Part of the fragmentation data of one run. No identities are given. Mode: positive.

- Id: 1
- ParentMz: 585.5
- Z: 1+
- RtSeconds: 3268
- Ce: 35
337.3   7, 461.3   8, 475.4   29, 487.5   8, 493.5   56, 501.6   7, 511.5   22, 529.5   8,
549.5   7, 567.4   100

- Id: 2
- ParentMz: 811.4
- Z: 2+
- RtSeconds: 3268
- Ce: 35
666.2   11, 680.2   40, 681.0   13, 722.7   11, 736.7   100, 737.5   20, 788.2   18, 793.7   10,
1164.5   12, 1165.6   14

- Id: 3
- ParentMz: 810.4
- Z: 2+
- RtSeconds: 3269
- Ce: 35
666.0   13, 680.1   49, 736.6   100, 737.5   9, 787.9   11, 788.6   11, 793.3   10, 1065.5   9,
1164.5   18, 1165.5   8

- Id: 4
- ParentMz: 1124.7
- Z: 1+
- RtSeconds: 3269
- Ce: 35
994.7   6, 995.7   6, 1038.7   3, 1065.6   66, 1066.6   100, 1095.7   3, 1096.8   4, 1105.7   15,
1106.7   27

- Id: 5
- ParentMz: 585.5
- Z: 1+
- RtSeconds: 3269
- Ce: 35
461.3   7, 475.4   19, 489.4   6, 493.5   43, 501.4   9, 511.5   23, 515.5   7, 529.4   9,
549.4   6, 567.4   100

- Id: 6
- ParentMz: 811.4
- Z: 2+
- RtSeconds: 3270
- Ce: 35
666.1   17, 680.2   60, 681.1   11, 722.8   14, 736.3   39, 737.0   100, 788.3   18, 793.6   11,
1164.5   15, 1165.6   15

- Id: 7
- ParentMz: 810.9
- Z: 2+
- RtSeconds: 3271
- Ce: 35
666.1   21, 679.9   55, 680.5   36, 722.6   22, 736.3   100, 737.0   100, 788.0   17, 788.7   18,
793.3   16, 1164.6   30

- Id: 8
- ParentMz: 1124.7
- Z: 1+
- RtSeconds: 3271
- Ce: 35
864.6   2, 994.6   3, 995.6   6, 1038.7   4, 1065.6   32, 1066.7   100, 1096.6   4, 1105.8   7,
1106.7   26

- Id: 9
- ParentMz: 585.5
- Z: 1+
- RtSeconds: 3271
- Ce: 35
337.4   8, 447.3   7, 461.3   9, 475.4   22, 493.5   50, 501.4   8, 511.4   27, 515.5   8,
529.4   8, 567.4   100

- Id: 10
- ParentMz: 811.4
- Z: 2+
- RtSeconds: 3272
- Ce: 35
666.2   12, 679.9   16, 680.5   51, 722.8   14, 736.4   47, 737.1   100, 788.5   29, 794.0   9,
1164.5   10, 1165.6   18

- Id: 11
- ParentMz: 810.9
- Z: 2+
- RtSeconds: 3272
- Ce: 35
666.1   23, 679.8   41, 680.5   39, 722.7   18, 736.3   100, 737.0   76, 788.6   16, 793.2   13,
1164.5   26, 1165.5   14

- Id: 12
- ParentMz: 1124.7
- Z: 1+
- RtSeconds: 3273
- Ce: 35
864.4   3, 994.6   5, 995.7   7, 1038.8   3, 1065.6   58, 1066.6   100, 1067.6   3, 1096.8   4,
1105.6   12, 1106.7   27

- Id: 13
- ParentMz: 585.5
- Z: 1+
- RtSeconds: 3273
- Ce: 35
447.5   9, 461.4   8, 475.5   26, 487.4   7, 493.5   46, 501.4   9, 511.5   22, 529.5   10,
549.5   8, 567.5   100

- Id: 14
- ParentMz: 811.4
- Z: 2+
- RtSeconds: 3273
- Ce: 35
666.2   9, 680.2   41, 681.0   15, 722.9   9, 736.8   100, 737.6   22, 788.6   16, 794.0   6,
1164.6   9, 1165.5   12

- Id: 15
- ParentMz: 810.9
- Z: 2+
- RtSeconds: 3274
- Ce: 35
665.9   7, 680.1   46, 681.0   8, 722.5   8, 736.7   100, 788.1   16, 793.2   8, 1164.6   18,
1165.6   9, 1221.7   7

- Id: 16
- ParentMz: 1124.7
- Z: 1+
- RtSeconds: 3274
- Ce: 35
994.6   6, 995.7   6, 1037.6   3, 1038.6   4, 1065.6   83, 1066.6   100, 1095.7   3, 1096.7   3,
1105.7   20, 1106.7   24

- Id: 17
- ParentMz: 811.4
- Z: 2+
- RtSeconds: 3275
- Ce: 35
666.2   12, 680.2   45, 680.9   9, 722.7   12, 736.7   100, 737.5   24, 788.2   19, 793.2   8,
1164.6   13, 1165.6   14

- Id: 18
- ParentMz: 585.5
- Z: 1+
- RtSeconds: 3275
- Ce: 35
337.3   6, 461.5   9, 475.5   24, 487.5   8, 493.4   52, 501.4   8, 511.6   18, 529.5   7,
549.4   8, 567.5   100

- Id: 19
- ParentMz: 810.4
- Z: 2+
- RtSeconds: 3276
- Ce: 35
666.1   13, 680.1   46, 722.7   13, 736.5   100, 737.4   8, 788.2   13, 793.1   9, 1164.5   19,
1165.6   8, 1221.6   7

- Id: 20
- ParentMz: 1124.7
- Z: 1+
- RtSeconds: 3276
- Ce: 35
994.6   8, 995.6   7, 1037.6   3, 1038.6   4, 1065.7   93, 1066.6   100, 1095.6   4, 1096.6   4,
1105.7   19, 1106.7   23

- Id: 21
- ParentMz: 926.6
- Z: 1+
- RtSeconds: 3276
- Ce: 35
413.7   11, 477.2   5, 479.2   6, 539.6   5, 567.5   44, 584.8   14, 585.5   100, 675.6   12,
682.4   5, 774.3   4

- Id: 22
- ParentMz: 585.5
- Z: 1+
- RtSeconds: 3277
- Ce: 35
307.4   8, 309.3   9, 461.3   8, 475.4   24, 487.4   8, 493.4   55, 501.4   8, 511.4   19,
549.5   9, 567.5   100

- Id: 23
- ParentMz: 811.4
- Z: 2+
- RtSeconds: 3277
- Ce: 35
665.8   13, 666.5   21, 680.2   79, 681.0   25, 722.7   22, 736.5   99, 737.2   100, 788.3   34,
1164.6   21, 1165.6   20

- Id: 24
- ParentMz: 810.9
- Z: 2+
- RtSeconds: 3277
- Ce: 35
666.0   12, 680.1   48, 722.4   6, 736.6   100, 737.6   13, 787.8   10, 788.6   9, 1164.6   13,
1165.6   7, 1221.6   7

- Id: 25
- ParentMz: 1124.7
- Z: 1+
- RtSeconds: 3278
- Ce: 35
864.6   2, 994.7   4, 995.7   7, 1038.7   4, 1065.7   42, 1066.7   100, 1067.7   2, 1096.7   3,
1105.8   10, 1106.7   24

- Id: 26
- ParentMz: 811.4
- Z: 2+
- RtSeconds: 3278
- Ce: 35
666.2   13, 679.9   20, 680.5   35, 722.7   9, 736.7   100, 737.5   19, 788.2   19, 794.1   7,
1164.6   15, 1165.6   12

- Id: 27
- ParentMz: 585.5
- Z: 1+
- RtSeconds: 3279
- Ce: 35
355.4   7, 461.4   7, 475.4   18, 487.5   9, 493.4   61, 501.6   9, 511.4   25, 529.5   8,
549.5   7, 567.4   100

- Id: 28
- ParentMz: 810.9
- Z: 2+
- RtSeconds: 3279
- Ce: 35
666.0   24, 680.1   81, 681.0   12, 722.6   26, 736.4   100, 737.1   92, 788.1   30, 1164.6   29,
1165.6   17, 1221.5   16

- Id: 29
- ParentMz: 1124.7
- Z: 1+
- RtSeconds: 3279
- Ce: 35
863.4   2, 994.6   5, 995.7   8, 1038.7   4, 1065.7   68, 1066.7   100, 1095.7   2, 1096.7   3,
1105.7   14, 1106.7   27

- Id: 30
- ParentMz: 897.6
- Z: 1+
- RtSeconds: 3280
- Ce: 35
652.6   48, 657.5   83, 681.2   52, 696.4   46, 701.7   33, 767.2   100, 811.6   95, 847.1   42,
851.5   84, 879.1   93

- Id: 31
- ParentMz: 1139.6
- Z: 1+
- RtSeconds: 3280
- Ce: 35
1010.6   5, 1053.6   3, 1081.6   100, 1082.6   2, 1111.8   3, 1121.0   2, 1121.6   35

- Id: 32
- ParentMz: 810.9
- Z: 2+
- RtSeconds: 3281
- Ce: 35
665.8   8, 680.1   47, 722.5   9, 736.6   100, 737.5   13, 788.1   19, 793.2   7, 1164.5   17,
1165.5   9, 1221.6   7

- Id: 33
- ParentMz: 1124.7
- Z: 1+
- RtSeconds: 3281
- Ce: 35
994.5   7, 995.6   7, 1037.7   4, 1038.7   3, 1065.7   100, 1066.7   95, 1095.7   3, 1096.7   3,
1105.6   23, 1106.7   24

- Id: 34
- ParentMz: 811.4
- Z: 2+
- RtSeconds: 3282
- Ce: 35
666.2   15, 679.8   21, 680.6   42, 723.1   11, 736.7   100, 737.4   25, 788.6   18, 801.8   8,
1164.6   13, 1165.6   14

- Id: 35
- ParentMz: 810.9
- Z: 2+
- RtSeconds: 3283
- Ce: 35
666.1   14, 680.1   50, 722.4   8, 736.6   100, 737.5   10, 788.1   22, 793.3   9, 1065.5   9,
1164.6   18, 1165.5   10

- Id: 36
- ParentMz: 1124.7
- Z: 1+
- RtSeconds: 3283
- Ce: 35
994.6   8, 995.7   8, 1037.7   3, 1038.8   4, 1065.7   87, 1066.6   100, 1095.6   3, 1096.7   4,
1105.8   21, 1106.7   25

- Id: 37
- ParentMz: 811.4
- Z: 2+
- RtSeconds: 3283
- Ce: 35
666.1   13, 679.9   22, 680.6   30, 722.7   10, 736.7   100, 737.5   22, 788.3   13, 793.2   7,
1164.5   15, 1165.5   11

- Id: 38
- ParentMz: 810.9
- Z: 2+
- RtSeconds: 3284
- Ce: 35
666.0   22, 679.9   44, 680.5   37, 722.8   20, 736.4   100, 737.0   73, 788.1   26, 1065.5   11,
1164.6   26, 1165.6   11

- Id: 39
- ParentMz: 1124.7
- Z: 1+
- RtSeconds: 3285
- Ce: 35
994.6   6, 995.6   7, 1037.6   3, 1038.6   4, 1065.6   69, 1066.6   100, 1095.7   3, 1096.7   3,
1105.7   16, 1106.7   25

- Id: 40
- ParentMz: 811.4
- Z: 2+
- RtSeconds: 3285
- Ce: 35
666.1   19, 679.9   27, 680.5   47, 722.7   18, 736.3   64, 737.1   100, 788.2   25, 793.7   13,
1164.5   21, 1165.6   18

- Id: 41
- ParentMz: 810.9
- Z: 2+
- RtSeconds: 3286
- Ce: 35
666.2   16, 680.1   50, 722.7   12, 736.6   100, 737.5   10, 788.2   19, 1065.5   7, 1164.6   18,
1165.5   10, 1221.6   7

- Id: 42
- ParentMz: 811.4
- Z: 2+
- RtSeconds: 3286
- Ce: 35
665.8   8, 680.1   50, 681.0   12, 722.7   12, 736.6   100, 737.5   24, 788.2   23, 793.6   8,
1164.5   17, 1165.6   12

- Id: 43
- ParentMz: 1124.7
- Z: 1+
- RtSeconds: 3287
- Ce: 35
994.6   3, 995.7   7, 1038.6   5, 1062.7   2, 1065.8   33, 1066.6   100, 1096.7   3, 1105.8   5,
1106.7   27

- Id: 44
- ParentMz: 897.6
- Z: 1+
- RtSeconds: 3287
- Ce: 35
283.2   70, 576.4   49, 619.5   100, 725.7   78, 739.5   67, 755.5   91, 767.6   70, 811.6   46,
830.4   71, 869.6   35

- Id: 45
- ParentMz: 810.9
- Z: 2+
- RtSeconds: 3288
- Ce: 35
666.1   13, 679.8   24, 680.4   23, 722.6   12, 736.6   100, 737.4   9, 787.9   7, 788.6   11,
1164.6   19, 1221.6   9

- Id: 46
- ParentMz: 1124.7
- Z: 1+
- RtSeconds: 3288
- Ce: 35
864.7   2, 994.6   4, 995.6   7, 1037.7   2, 1038.7   4, 1065.6   51, 1066.6   100, 1096.7   4,
1105.7   12, 1106.7   23

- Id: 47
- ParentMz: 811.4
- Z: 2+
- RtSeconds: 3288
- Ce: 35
666.1   14, 680.2   58, 681.2   12, 722.8   11, 736.4   37, 737.0   100, 788.3   19, 793.6   11,
1164.6   15, 1165.5   20

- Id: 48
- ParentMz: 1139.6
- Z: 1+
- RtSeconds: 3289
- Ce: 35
1010.7   4, 1053.5   3, 1081.6   100, 1082.5   3, 1111.7   2, 1121.7   40

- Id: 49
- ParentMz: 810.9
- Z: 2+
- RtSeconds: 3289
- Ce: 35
666.0   18, 680.1   69, 722.7   20, 736.3   100, 737.0   77, 787.9   18, 788.6   14, 793.2   13,
1065.4   15, 1164.6   25

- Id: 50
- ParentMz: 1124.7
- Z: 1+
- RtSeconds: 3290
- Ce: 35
994.6   6, 995.6   7, 1037.7   3, 1038.7   4, 1065.7   93, 1066.7   100, 1095.6   3, 1096.8   3,
1105.7   21, 1106.7   25

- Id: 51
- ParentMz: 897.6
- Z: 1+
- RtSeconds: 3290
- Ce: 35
619.7   65, 655.5   35, 752.5   48, 783.6   100, 785.2   27, 811.8   24, 823.1   88, 829.6   55,
869.0   24, 879.1   28

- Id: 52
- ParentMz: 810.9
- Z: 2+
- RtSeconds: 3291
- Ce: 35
666.0   16, 680.1   56, 722.5   14, 736.6   100, 737.5   13, 787.9   13, 788.6   10, 1164.6   16,
1165.7   8, 1221.6   9

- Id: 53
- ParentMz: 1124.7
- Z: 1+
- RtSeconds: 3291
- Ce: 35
864.7   2, 994.7   3, 995.6   8, 1038.7   4, 1065.8   39, 1066.6   100, 1067.8   2, 1096.8   3,
1105.8   6, 1106.6   26

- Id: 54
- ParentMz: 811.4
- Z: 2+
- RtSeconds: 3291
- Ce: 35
666.2   16, 679.9   28, 680.7   37, 723.1   11, 736.7   100, 737.6   22, 788.4   21, 793.1   7,
1164.5   13, 1165.5   15

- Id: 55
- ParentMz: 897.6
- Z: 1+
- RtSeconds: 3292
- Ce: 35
348.5   65, 384.1   73, 584.6   79, 585.6   63, 613.7   75, 619.4   65, 735.3   78, 767.4   61,
851.7   100, 879.9   57

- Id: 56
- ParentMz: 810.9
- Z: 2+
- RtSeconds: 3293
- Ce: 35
680.0   32, 680.6   18, 723.1   9, 736.6   100, 737.5   8, 787.9   9, 788.6   9, 1164.5   13,
1165.5   10, 1221.5   7

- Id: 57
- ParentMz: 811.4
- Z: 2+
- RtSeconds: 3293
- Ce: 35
666.1   16, 680.1   61, 681.1   11, 722.8   13, 736.3   44, 737.1   100, 788.2   18, 793.4   9,
1164.6   21, 1165.6   13

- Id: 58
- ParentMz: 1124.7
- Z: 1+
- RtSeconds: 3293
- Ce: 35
994.6   5, 995.6   7, 1037.7   2, 1038.6   4, 1065.7   59, 1066.7   100, 1095.6   2, 1096.8   3,
1105.8   15, 1106.7   24

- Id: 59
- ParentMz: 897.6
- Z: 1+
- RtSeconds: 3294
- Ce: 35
423.2   37, 506.8   42, 514.3   36, 605.4   48, 694.3   38, 701.5   74, 784.4   50, 812.9   50,
839.8   100, 879.7   80

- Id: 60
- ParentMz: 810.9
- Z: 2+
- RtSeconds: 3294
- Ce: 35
666.0   20, 680.1   81, 722.6   22, 736.3   100, 737.0   79, 788.1   36, 793.2   13, 1065.5   14,
1164.6   28, 1165.6   16

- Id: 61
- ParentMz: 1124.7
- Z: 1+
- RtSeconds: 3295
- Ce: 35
864.5   2, 994.5   4, 995.6   8, 1038.7   4, 1065.7   52, 1066.6   100, 1096.7   4, 1105.6   12,
1106.7   26

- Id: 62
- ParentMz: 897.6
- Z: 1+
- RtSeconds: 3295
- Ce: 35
501.7   88, 558.2   57, 565.4   51, 574.4   36, 645.4   35, 742.1   66, 783.8   56, 811.1   50,
822.5   48, 829.3   100

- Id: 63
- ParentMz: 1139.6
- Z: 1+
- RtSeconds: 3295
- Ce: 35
1010.6   4, 1053.7   3, 1081.6   100, 1082.7   3, 1111.6   4, 1121.6   39

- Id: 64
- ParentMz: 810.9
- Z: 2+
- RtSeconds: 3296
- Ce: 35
666.1   20, 679.9   41, 680.5   43, 722.6   19, 736.3   100, 737.0   71, 787.9   17, 788.7   18,
1164.5   26, 1165.5   17

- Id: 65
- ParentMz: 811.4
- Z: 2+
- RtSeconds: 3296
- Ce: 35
666.2   12, 680.1   44, 681.0   12, 722.7   11, 736.7   100, 737.5   18, 788.2   18, 1164.6   14,
1165.6   13, 1222.7   6

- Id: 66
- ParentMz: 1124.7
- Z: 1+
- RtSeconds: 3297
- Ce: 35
994.7   6, 995.7   7, 1037.6   3, 1038.7   3, 1065.7   76, 1066.7   100, 1095.7   2, 1096.7   4,
1105.7   17, 1106.7   27

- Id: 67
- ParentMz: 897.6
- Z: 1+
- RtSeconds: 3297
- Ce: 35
309.6   20, 472.5   15, 554.4   100, 619.3   24, 739.7   18, 756.6   23, 768.7   33, 787.7   24,
789.6   20, 830.0   21

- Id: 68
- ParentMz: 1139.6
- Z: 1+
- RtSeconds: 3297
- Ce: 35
1010.6   4, 1053.6   3, 1081.6   100, 1111.8   2, 1121.7   37

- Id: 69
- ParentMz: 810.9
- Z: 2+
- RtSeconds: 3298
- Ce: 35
666.1   19, 680.0   54, 736.6   100, 737.5   11, 787.8   13, 788.6   8, 793.3   9, 1164.5   17,
1165.6   9, 1221.6   9

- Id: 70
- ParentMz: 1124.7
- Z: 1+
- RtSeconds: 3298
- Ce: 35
994.6   7, 995.6   6, 1037.6   3, 1038.6   4, 1065.7   78, 1066.6   100, 1095.7   3, 1096.6   3,
1105.6   18, 1106.7   27

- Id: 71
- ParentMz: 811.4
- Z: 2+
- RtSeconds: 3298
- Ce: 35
680.2   50, 681.0   14, 722.8   9, 736.8   100, 737.6   22, 788.2   14, 789.0   10, 793.7   10,
1164.7   14, 1165.6   16

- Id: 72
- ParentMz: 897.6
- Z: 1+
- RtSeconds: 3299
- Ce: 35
524.6   58, 561.7   37, 591.6   50, 635.3   26, 783.3   37, 784.5   100, 850.1   31, 851.9   42,
878.4   32, 881.1   47

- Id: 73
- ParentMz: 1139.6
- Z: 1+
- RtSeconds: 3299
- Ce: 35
1010.6   4, 1053.7   3, 1081.6   100, 1111.6   3, 1121.6   40

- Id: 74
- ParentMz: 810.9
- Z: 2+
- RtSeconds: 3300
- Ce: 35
666.1   15, 679.9   31, 680.5   25, 722.6   10, 736.6   100, 737.5   9, 788.1   20, 793.2   9,
1164.5   17, 1165.5   8

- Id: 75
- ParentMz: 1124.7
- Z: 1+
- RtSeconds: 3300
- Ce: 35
863.5   3, 994.6   7, 995.6   7, 1038.7   4, 1065.7   85, 1066.6   100, 1095.6   4, 1096.6   4,
1105.7   19, 1106.7   26

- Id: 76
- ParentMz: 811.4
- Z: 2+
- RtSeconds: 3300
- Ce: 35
665.9   7, 666.6   10, 680.2   55, 681.0   15, 722.7   11, 736.7   100, 737.6   23, 788.6   16,
1164.6   11, 1165.6   14

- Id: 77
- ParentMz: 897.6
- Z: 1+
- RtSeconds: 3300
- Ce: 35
314.0   31, 553.9   100, 683.1   21, 767.5   20, 783.6   23, 811.3   31, 814.6   25, 830.1   38,
839.3   36, 851.8   35

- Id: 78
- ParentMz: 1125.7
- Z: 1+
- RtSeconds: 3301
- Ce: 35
995.7   5, 996.6   5, 1038.6   3, 1039.6   3, 1066.6   100, 1067.7   71, 1096.7   3, 1097.6   3,
1106.7   22, 1107.8   19

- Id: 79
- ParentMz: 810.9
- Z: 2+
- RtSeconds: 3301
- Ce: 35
666.1   12, 680.1   51, 722.7   16, 736.7   100, 788.1   17, 793.6   8, 1065.5   8, 1164.6   18,
1165.5   9, 1221.5   8

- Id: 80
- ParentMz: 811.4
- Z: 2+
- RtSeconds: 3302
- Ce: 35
666.6   13, 680.3   57, 681.1   16, 722.8   9, 736.8   100, 737.6   41, 788.4   13, 793.9   12,
1164.5   9, 1165.6   18

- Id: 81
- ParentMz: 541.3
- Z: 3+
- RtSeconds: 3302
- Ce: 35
482.2   2, 491.6   16, 498.1   5, 510.0   10, 525.8   5, 680.2   5, 736.8   100, 737.5   7

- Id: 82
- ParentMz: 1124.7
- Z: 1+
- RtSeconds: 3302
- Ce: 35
994.6   4, 995.7   8, 1037.8   2, 1038.7   4, 1065.6   45, 1066.6   100, 1067.7   2, 1096.8   4,
1105.7   11, 1106.7   24

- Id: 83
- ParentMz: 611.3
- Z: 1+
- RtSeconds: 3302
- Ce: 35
195.0   15, 366.2   11, 397.3   45, 398.3   93, 399.3   23, 437.2   14, 448.2   43, 449.2   100,
450.3   26, 578.3   30

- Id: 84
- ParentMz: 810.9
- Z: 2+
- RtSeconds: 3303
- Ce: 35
666.1   20, 680.1   77, 722.7   24, 736.5   100, 737.1   54, 788.1   28, 793.2   12, 1065.5   12,
1164.5   25, 1165.6   12

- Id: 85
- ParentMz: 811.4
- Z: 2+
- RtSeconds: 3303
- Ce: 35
666.2   15, 679.8   19, 680.6   31, 722.7   12, 736.7   100, 737.5   21, 788.3   15, 801.8   6,
1164.5   11, 1165.5   12

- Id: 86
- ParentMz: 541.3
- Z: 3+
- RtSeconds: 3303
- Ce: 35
491.6   13, 498.0   3, 509.9   10, 525.7   8, 680.5   3, 736.8   100, 737.5   5

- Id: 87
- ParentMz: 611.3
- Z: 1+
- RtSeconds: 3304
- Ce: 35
195.1   14, 366.3   12, 397.3   46, 398.4   99, 399.4   19, 437.2   15, 448.3   45, 449.2   100,
450.3   22, 578.4   28

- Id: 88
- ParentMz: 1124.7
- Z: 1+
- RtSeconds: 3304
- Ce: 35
863.6   3, 994.5   5, 995.7   7, 1037.7   3, 1038.7   3, 1065.7   71, 1066.6   100, 1096.7   4,
1105.7   18, 1106.7   27

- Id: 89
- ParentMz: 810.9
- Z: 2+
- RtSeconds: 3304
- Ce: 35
666.1   12, 679.9   26, 680.5   20, 723.1   8, 736.6   100, 737.5   10, 787.8   13, 788.5   10,
1164.6   17, 1165.6   9

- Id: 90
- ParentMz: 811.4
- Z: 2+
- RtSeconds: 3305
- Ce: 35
666.2   11, 680.3   45, 680.9   12, 722.8   9, 736.8   100, 737.6   19, 788.4   15, 794.0   7,
1164.6   9, 1165.6   17

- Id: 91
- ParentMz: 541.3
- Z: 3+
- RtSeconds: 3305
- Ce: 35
491.5   12, 498.1   5, 509.9   10, 525.3   2, 526.0   6, 680.1   4, 736.7   100, 737.4   8

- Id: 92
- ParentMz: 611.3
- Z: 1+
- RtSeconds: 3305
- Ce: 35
195.1   14, 366.2   13, 397.2   44, 398.3   97, 399.4   23, 437.2   15, 448.3   43, 449.3   100,
450.2   30, 578.3   32

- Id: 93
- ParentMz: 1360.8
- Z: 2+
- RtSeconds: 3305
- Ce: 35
915.3   42, 1316.5   100, 1822.6   39

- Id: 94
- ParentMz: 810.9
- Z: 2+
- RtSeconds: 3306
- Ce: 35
666.1   13, 680.1   45, 722.6   14, 736.7   100, 788.2   20, 793.1   8, 1065.5   9, 1164.5   15,
1165.6   9, 1221.6   7

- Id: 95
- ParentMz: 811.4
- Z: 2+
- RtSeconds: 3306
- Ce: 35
666.1   14, 679.9   17, 680.5   46, 722.9   15, 736.8   100, 737.6   23, 788.3   17, 1164.6   9,
1165.6   15, 1222.6   7

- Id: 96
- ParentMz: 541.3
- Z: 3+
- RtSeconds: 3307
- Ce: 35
482.2   2, 491.5   12, 509.9   8, 525.8   5, 680.6   4, 736.8   100, 737.5   7

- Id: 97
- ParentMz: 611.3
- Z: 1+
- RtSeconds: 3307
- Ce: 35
195.1   15, 366.3   13, 397.3   42, 398.3   100, 399.3   20, 437.2   14, 448.2   41, 449.2   97,
450.2   24, 578.2   34

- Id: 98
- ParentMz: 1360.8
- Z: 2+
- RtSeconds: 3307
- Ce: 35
1080.2   100

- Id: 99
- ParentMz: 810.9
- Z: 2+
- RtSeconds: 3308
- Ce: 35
666.2   8, 680.0   50, 680.9   7, 722.6   18, 736.6   100, 737.4   8, 788.1   23, 1065.5   7,
1164.5   14, 1165.5   8

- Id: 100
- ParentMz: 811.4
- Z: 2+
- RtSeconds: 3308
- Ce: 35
666.3   12, 680.2   50, 681.0   12, 722.8   14, 736.8   100, 737.5   38, 788.5   30, 793.7   10,
1165.6   16, 1222.6   9

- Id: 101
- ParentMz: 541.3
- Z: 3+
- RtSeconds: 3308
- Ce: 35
491.6   13, 498.0   5, 509.9   9, 525.9   6, 680.2   4, 736.8   100

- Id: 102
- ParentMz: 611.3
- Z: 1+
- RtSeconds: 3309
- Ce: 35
195.2   14, 366.3   13, 397.3   42, 398.3   97, 399.3   17, 437.2   13, 448.3   42, 449.3   100,
450.4   20, 578.3   31

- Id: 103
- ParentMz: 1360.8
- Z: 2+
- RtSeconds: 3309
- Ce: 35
1332.4   100

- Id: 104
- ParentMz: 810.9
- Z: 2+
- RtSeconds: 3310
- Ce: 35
665.8   8, 680.1   42, 722.6   11, 736.6   100, 737.5   8, 788.0   14, 793.3   7, 1065.5   8,
1164.5   15, 1165.6   8

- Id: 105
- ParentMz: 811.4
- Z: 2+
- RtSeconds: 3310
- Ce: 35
666.2   9, 680.2   51, 681.0   9, 722.8   12, 736.7   100, 737.5   20, 788.3   17, 793.7   10,
1164.5   13, 1165.6   12

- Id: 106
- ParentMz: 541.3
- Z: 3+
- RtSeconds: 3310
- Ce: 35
491.5   13, 498.1   3, 509.9   10, 525.4   3, 526.0   4, 583.2   3, 680.2   3, 736.8   100,
737.5   6

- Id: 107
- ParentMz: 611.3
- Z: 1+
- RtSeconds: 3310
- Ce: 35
195.1   15, 366.3   11, 397.3   43, 398.3   95, 399.3   16, 437.3   13, 448.2   42, 449.2   100,
450.2   18, 578.2   31

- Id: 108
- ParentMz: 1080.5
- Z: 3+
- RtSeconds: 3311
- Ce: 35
713.6   27, 735.7   30, 784.6   22, 879.7   52, 964.5   35, 994.6   23, 1010.6   100, 1052.5   42,
1053.1   22, 1054.0   98

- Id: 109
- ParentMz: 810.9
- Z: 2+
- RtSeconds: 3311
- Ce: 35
666.1   23, 679.9   60, 680.5   38, 722.6   20, 736.4   100, 737.0   81, 788.2   29, 1065.5   13,
1164.5   28, 1165.6   18

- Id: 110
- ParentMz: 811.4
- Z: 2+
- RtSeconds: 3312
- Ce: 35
666.2   11, 679.8   19, 680.5   38, 722.7   12, 736.3   43, 737.0   100, 788.3   22, 793.5   12,
1164.5   13, 1165.6   15

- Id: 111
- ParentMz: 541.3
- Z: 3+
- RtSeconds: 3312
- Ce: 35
491.5   14, 498.0   7, 509.8   9, 526.0   6, 680.5   5, 736.3   38, 737.0   100

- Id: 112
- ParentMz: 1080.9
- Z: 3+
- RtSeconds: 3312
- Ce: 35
797.3   11, 852.4   10, 864.2   8, 872.7   26, 879.4   56, 964.7   46, 1010.6   73, 1053.6   100,
1063.2   15, 1378.4   13

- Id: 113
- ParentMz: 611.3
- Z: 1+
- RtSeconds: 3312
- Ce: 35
195.1   14, 366.3   12, 397.3   44, 398.3   100, 399.3   22, 437.2   15, 448.2   42, 449.2   100,
450.2   24, 578.2   35

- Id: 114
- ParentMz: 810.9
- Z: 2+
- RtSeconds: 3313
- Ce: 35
665.9   11, 680.1   42, 722.6   9, 736.5   100, 737.4   12, 788.1   14, 1065.4   10, 1164.5   18,
1165.5   10, 1221.6   6

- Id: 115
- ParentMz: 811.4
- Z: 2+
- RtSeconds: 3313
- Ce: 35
666.2   11, 680.2   45, 681.0   13, 722.7   14, 736.7   100, 737.5   25, 788.2   14, 793.6   8,
1164.6   10, 1165.6   14

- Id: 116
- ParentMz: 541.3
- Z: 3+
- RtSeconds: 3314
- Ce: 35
491.5   12, 509.9   9, 525.8   5, 680.2   6, 736.8   100, 737.5   5

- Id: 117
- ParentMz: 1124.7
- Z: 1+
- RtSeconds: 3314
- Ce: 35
994.6   3, 995.7   8, 1037.8   2, 1038.7   3, 1065.8   52, 1066.7   100, 1067.6   3, 1096.8   4,
1105.7   7, 1106.7   26

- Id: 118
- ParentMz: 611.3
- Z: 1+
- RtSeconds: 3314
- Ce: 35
195.1   18, 397.2   46, 398.3   100, 399.3   24, 437.2   15, 448.2   50, 449.2   97, 450.3   27,
578.3   28, 579.2   11

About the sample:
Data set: Comparison of leaf metabolites among spinach varieties 2
Repository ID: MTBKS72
